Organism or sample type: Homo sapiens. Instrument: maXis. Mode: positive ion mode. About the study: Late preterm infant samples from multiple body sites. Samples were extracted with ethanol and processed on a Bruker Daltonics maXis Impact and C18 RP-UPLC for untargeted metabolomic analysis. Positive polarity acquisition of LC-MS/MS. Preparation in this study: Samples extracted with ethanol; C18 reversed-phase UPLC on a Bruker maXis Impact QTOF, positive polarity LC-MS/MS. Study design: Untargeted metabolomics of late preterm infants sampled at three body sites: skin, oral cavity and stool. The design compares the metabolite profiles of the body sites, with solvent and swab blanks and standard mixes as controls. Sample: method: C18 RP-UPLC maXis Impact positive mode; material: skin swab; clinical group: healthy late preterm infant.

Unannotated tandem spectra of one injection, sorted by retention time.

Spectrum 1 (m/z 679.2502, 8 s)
337.104 51
338.105 13
365.136 100
366.140 21

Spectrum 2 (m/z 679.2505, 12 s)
337.103 56
338.110 11
365.135 100
366.139 26

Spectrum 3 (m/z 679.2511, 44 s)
337.105 45
338.107 14
365.136 100
366.138 16

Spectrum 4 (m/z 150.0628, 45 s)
77.040 16
95.050 28
105.035 100
106.049 6

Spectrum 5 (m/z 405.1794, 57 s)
181.053 7
199.063 32
217.075 100
218.077 6
227.056 7
235.084 31
245.069 75
246.074 6
263.079 33
264.083 5
341.166 5

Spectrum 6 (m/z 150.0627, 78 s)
56.968 5
77.038 15
95.049 29
105.035 100
106.037 14

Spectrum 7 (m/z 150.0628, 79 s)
77.039 14
95.049 20
105.036 100
106.036 8
150.065 4

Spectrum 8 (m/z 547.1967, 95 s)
233.078 16
337.104 100
338.108 19

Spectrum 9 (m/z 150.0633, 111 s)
77.040 16
95.050 29
105.008 5
105.036 100
106.046 9

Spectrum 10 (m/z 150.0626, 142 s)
77.038 17
95.049 23
105.035 100
106.039 12
150.061 5

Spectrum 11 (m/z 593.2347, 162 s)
279.119 32
280.124 6
337.104 100
338.107 22

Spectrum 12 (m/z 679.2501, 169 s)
337.104 50
338.109 12
365.135 100
366.138 20
367.140 5

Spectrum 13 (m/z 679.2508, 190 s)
337.103 59
338.106 9
365.135 100
366.139 22
367.142 5

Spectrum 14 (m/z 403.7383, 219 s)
73.025 16
89.059 100
124.081 23
133.087 85
144.077 29
149.055 20
163.026 19
167.067 19
168.067 17
177.112 57
181.048 17
183.073 22
189.043 30
207.054 31
215.020 16
218.095 22
220.092 15
231.053 20
233.070 47
234.112 23
237.158 19
240.110 27
251.076 31
262.107 20
277.097 31
278.096 20
321.118 29
338.101 17
365.151 20
370.126 30
381.196 37
381.697 28
385.211 34
391.185 17

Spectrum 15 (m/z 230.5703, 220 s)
77.039 6
95.050 10
105.034 100
106.037 11
117.001 4
149.059 68
150.063 12
160.991 13
163.027 6
179.001 36
181.037 5
197.011 59
198.014 6
215.022 94
216.025 6

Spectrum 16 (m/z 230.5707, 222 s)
77.039 7
95.050 11
105.034 100
106.037 7
149.059 63
150.062 9
160.990 16
163.027 7
179.001 31
197.011 61
198.014 6
215.022 84
216.025 8

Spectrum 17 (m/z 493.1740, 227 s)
151.037 9
179.001 5
181.048 8
197.012 9
215.022 17
251.160 4
257.104 6
267.053 23
283.084 19
285.063 36
286.066 5
301.095 100
302.099 17
303.029 16
303.106 5
319.105 27

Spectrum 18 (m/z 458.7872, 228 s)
89.060 8
133.085 14
177.110 6
233.078 27
234.080 4
247.084 5
249.144 10
251.161 100
252.164 6
285.064 4

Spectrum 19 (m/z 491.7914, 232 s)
89.060 62
102.068 14
124.079 17
133.086 100
144.076 43
155.090 18
166.090 36
175.092 14
177.105 19
215.020 22
221.140 22
229.074 13
233.079 64
240.113 19
247.087 15
249.051 13
249.141 21
251.165 38
262.123 14
265.138 26
267.051 18
267.125 17
267.157 18
279.154 21
281.137 19
283.084 22
283.150 20
284.137 13
285.062 69
285.102 16
301.094 45
303.027 20
303.099 13
319.099 13
469.751 13
489.264 18

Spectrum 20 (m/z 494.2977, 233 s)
80.055 18
89.061 97
102.067 29
124.081 16
133.086 100
146.093 16
149.053 13
177.112 59
179.001 13
197.013 21
215.021 46
221.139 11
229.078 10
233.079 31
249.042 22
251.163 16
252.075 11
265.140 14
267.055 31
267.154 24
283.155 26
285.021 11
285.064 67
286.063 15
303.030 29
491.258 80
491.764 62
492.277 22

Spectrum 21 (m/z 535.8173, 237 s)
89.059 48
124.079 7
133.086 100
134.089 9
144.077 33
166.089 22
177.114 46
188.106 15
215.021 9
221.141 24
277.101 22
280.153 9
284.135 11
285.066 9
295.140 9
299.086 9
313.111 8
317.095 12
323.177 10
325.122 14
333.062 12
337.104 23
477.246 8
513.274 9
533.291 13
534.277 9

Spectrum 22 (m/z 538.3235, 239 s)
89.044 11
89.060 63
102.068 42
111.073 12
124.080 26
133.086 100
144.075 15
146.092 10
175.099 9
177.110 22
223.132 10
229.077 10
230.070 16
243.090 12
251.157 21
261.101 14
262.095 9
275.058 10
277.102 18
295.154 9
297.165 10
299.082 16
312.117 9
325.124 22
326.128 9
337.106 52
338.112 15
477.259 20
535.286 46
535.786 19
536.254 9
536.287 18

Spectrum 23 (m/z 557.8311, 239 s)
80.057 13
89.060 56
124.082 9
133.059 8
133.085 100
144.077 34
166.088 15
177.113 48
188.104 8
221.135 21
232.129 9
233.075 13
241.075 8
259.086 20
261.102 8
263.083 8
277.095 46
295.120 7
317.089 7
337.106 21
391.192 8
535.280 8
555.189 19

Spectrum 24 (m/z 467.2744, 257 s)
121.040 5
133.023 4
139.048 44
140.048 5
140.071 5
147.118 5
204.045 9
233.080 4
261.105 7
267.086 5
267.128 6
279.094 5
285.099 9
446.295 19
447.288 7
449.261 7
464.301 100
465.216 20
465.300 61
467.273 49

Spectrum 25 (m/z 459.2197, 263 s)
95.086 1
105.033 2
127.037 2
185.042 1
233.077 24
234.082 4
249.144 5
250.149 1
251.162 15
252.167 3
315.178 4
329.082 2
349.155 5
391.169 3
397.218 15
398.223 2
399.201 4
400.202 2
433.167 1
441.209 2
457.241 12
459.219 100

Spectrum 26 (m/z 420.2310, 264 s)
81.035 10
85.029 25
99.043 42
103.039 45
109.027 20
127.038 100
128.041 9
145.048 6
187.059 4
215.021 4
248.164 4
269.177 6
417.248 4

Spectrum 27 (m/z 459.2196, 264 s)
198.191 3
223.136 3
233.077 35
234.081 7
249.145 5
249.174 3
251.161 18
252.158 3
261.108 9
315.171 3
349.151 3
397.220 19
398.221 6
399.227 4
456.246 3
457.239 7
459.220 100

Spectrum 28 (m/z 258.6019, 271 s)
105.034 100
106.037 10
160.991 5
163.074 39
164.080 5
179.000 15
197.011 25
215.022 40

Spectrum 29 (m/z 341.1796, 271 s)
81.071 6
93.072 8
105.034 84
106.035 6
119.086 10
125.095 6
131.000 10
149.008 14
150.985 14
160.990 7
163.075 100
167.021 6
168.993 9
197.015 10
209.025 7
212.984 7
215.021 5
222.115 8
229.080 11
247.082 10
253.016 5
271.093 12
283.094 13
287.114 11
313.095 7

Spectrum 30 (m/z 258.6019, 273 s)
105.033 100
106.036 10
160.992 9
163.074 43
164.078 6
179.001 17
197.012 26
215.023 41

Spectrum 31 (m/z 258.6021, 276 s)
95.050 5
105.034 100
106.037 11
160.990 16
163.074 46
164.078 7
179.001 32
191.058 4
197.011 62
198.014 4
215.022 84
216.026 8
233.031 5

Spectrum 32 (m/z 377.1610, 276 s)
105.033 17
145.070 7
160.990 8
179.001 19
191.058 11
197.012 37
197.082 21
206.087 12
209.068 9
215.022 56
216.026 5
255.052 4
258.100 100
259.104 5
277.075 8
295.085 42
296.087 6
313.095 26

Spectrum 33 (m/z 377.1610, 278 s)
105.034 24
149.059 5
160.994 9
163.072 4
173.049 5
179.001 18
191.058 12
197.012 40
197.081 25
206.087 10
209.067 11
215.022 70
216.025 7
233.032 7
258.100 100
277.076 10
295.085 38
296.089 8
313.097 30
375.215 5

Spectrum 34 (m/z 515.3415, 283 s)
173.114 5
211.062 5
229.074 10
247.084 29
261.108 61
262.109 10
269.106 4
275.089 30
276.087 6
277.215 9
295.226 8
351.184 17
369.194 100
370.199 25
385.185 6
387.204 89
388.205 17

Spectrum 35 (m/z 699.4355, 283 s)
247.084 6
351.182 4
353.230 8
367.205 8
369.195 100
370.199 17
385.191 4
387.205 80
388.209 19
699.434 13

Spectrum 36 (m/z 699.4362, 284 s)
247.085 4
351.185 5
353.231 9
367.183 10
367.205 11
369.194 92
370.199 20
385.189 7
387.206 100
388.209 20
699.434 16

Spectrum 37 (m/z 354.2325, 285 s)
105.073 10
107.087 15
117.068 11
133.099 13
175.112 18
235.133 15
352.217 31
354.232 100

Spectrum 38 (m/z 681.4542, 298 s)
337.105 7
351.214 63
352.216 12
353.229 100
354.233 17
365.135 10
387.205 8

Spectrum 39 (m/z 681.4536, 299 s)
337.103 13
349.198 4
351.214 100
352.217 22
353.229 92
354.232 16
365.135 20
387.207 10

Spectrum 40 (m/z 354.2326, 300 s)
100.021 6
105.035 12
116.016 20
118.031 14
166.956 100
184.966 8
229.081 7
247.086 11
285.101 9
352.217 20
354.232 49
